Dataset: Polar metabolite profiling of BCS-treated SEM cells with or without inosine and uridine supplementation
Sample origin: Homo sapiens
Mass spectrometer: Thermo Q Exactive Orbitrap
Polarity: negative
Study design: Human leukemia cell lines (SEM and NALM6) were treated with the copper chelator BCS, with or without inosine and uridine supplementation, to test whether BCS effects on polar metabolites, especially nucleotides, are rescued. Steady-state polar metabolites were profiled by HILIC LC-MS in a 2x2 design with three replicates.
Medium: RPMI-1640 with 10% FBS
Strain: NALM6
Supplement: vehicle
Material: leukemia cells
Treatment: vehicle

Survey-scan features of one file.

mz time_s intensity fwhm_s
350.016 168 3.3e5 9
306.967 168 1.8e5 24
447.974 168 1.8e5 13
779.568 168 1.7e5 15
165.998 168 1.0e5 7
364.990 169 9.4e5 13
129.021 169 4.0e5 20
111.010 169 3.3e5 47
176.040 169 3.2e5 18
71.890 169 2.3e5 14
365.987 169 1.9e5 15
83.014 170 1.2e6 10
422.759 170 2.6e5 16
378.808 170 1.8e5 9
209.010 170 1.4e5 10
117.057 170 1.3e5 9
129.032 170 1.2e5 18
135.031 171 8.2e5 7
152.973 171 7.9e5 21
106.996 171 3.3e5 8
85.029 171 1.1e5 9
153.989 172 4.8e5 8
139.965 172 3.9e5 9
94.996 172 3.3e5 9
294.960 174 1.6e6 22
854.886 174 1.5e6 13
430.928 174 1.4e6 22
378.987 174 7.3e5 13
170.011 174 5.9e5 9
384.943 174 3.9e5 7
260.923 174 3.4e5 14
95.980 174 2.6e5 37
172.955 174 2.5e5 5
442.932 174 2.5e5 13
274.985 176 1.0e6 13
106.737 176 4.9e5 15
448.919 176 4.0e5 5
184.980 176 3.3e5 14
167.959 176 3.1e5 7
716.527 176 2.6e5 44
